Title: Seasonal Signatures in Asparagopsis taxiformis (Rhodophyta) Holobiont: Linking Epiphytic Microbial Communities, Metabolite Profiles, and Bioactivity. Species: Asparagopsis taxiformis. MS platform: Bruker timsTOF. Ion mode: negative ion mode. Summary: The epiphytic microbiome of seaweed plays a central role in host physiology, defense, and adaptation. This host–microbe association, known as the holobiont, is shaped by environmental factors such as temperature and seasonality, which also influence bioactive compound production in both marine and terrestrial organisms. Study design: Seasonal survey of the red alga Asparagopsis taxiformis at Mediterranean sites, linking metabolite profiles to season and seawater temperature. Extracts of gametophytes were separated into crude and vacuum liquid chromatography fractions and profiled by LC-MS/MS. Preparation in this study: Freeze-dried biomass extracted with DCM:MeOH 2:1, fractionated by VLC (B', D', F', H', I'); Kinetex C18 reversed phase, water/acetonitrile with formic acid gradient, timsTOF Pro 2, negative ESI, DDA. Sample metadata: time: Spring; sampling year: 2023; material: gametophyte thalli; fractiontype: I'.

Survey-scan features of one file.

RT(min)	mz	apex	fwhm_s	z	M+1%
11.00	325.1859	1.8e3	13	-	-
11.00	705.6381	1.8e3	13	-	-
11.00	710.6320	1.8e3	38	-	-
11.00	539.3924	1.8e3	15	-	-
11.00	365.2193	1.7e3	57	-	-
11.00	720.1280	1.7e3	7	-	-
11.00	703.5470	1.6e3	17	-	-
11.00	718.7782	1.6e3	9	-	-
11.00	596.3789	1.6e3	32	-	-
11.00	502.4182	1.6e3	44	-	-
11.00	669.6063	1.6e3	24	-	-
11.00	710.6645	1.6e3	23	-	-
11.00	680.4778	1.5e3	18	-	-
11.00	343.2681	1.4e3	42	-	-
11.00	340.3231	1.3e3	11	-	-
11.00	779.5755	1.3e3	9	-	-
11.04	719.0003	2.2e3	11	-	-
11.04	705.0970	2.2e3	12	-	-
11.04	705.0364	2.1e3	11	-	-
11.04	719.0667	2.1e3	14	-	-
11.04	719.1698	2.1e3	11	-	-
11.04	704.9009	2.0e3	9	-	-
11.04	455.2728	1.9e3	73	-	-
11.04	705.2064	1.9e3	13	-	-
11.04	704.8474	1.9e3	9	-	-
11.04	615.3636	1.9e3	23	-	-
11.04	633.2880	1.8e3	66	-	-
11.04	705.1364	1.8e3	12	3	143
11.04	719.8478	1.8e3	9	-	-
11.04	103.0040	1.7e3	33	-	-
11.04	768.6730	1.7e3	20	-	-
11.04	756.6696	1.7e3	25	-	-
11.04	720.0486	1.7e3	9	-	-
11.04	718.8498	1.7e3	13	-	-
11.04	704.6760	1.6e3	11	-	-
11.04	425.1863	1.4e3	21	-	-
11.04	591.4317	1.4e3	38	-	-
11.07	580.3055	2.1e3	8	-	-
11.07	713.4258	2.0e3	16	-	-
11.07	705.7438	1.9e3	9	-	-
11.07	702.1453	1.8e3	12	-	-
11.07	839.5378	1.7e3	7	-	-
11.07	612.3869	1.5e3	8	-	-
11.07	631.2909	1.4e3	31	-	-
11.07	625.4019	1.4e3	21	-	-
11.10	714.6252	1.7e3	18	-	-
11.13	174.8414	2.2e3	75	-	-
11.13	665.4902	2.0e3	74	-	-
11.13	487.2696	1.6e3	15	-	-
11.13	601.3561	1.5e3	20	-	-
11.17	722.4233	2.1e3	11	-	-
11.17	536.3844	2.1e3	26	-	-
11.17	984.3890	2.0e3	14	-	-
11.17	768.4298	1.7e3	8	-	-
11.17	196.9112	1.4e3	6	-	-
11.17	949.4171	1.3e3	7	-	-
11.18	758.4008	1.6e3	6	-	-
11.20	655.6096	2.1e3	19	-	-
11.20	1001.6431	1.8e3	8	1	89
11.20	655.3088	1.3e3	4	-	-
11.26	613.5059	1.3e3	7	-	-
11.27	549.4219	1.4e3	6	-	-
11.27	254.9872	1.3e3	4	-	-
11.29	847.5581	1.3e3	4	-	-
11.31	817.5693	2.0e3	7	-	-
11.33	460.3440	2.0e3	6	-	-
11.33	831.5835	1.4e3	7	-	-
11.39	679.2782	2.1e3	25	-	-
11.42	703.3001	2.0e3	9	-	-
11.44	556.3031	1.9e3	10	-	-
11.44	405.0368	1.8e3	9	-	-
11.44	456.2698	1.2e3	6	-	-
11.48	680.3184	1.6e3	10	-	-
11.57	983.5960	1.9e3	7	-	-
11.62	234.9212	2.1e3	16	-	-
11.64	290.9042	1.9e3	7	-	-
11.64	156.9437	1.8e3	14	-	-
11.66	320.8819	1.6e3	8	-	-
11.66	380.8493	1.5e3	6	-	-
11.66	256.9233	1.3e3	5	-	-
11.68	298.8793	2.3e3	6	-	-
11.68	174.9544	2.2e3	17	-	-
11.68	525.2125	1.6e3	11	-	-
11.70	374.8613	2.2e3	10	-	-
11.70	134.8949	1.9e3	49	-	-
11.70	254.9275	1.6e3	8	-	-
11.70	303.0361	1.1e3	4	-	-
11.71	471.2246	1.2e3	5	-	-
11.75	184.8639	1.9e3	15	-	-
11.75	158.9392	1.8e3	10	-	-
11.75	276.8759	1.8e3	12	-	-
11.75	156.9552	1.5e3	9	-	-
11.77	138.8753	1.3e3	8	-	-
11.82	248.8959	1.6e3	15	-	-
11.82	188.9059	1.2e3	4	-	-
11.84	368.8367	1.2e3	5	-	-
11.85	410.8239	1.3e3	5	-	-
11.87	119.9473	2.2e3	14	-	-
11.89	354.8605	2.2e3	17	-	-
11.89	288.8890	1.7e3	19	-	-
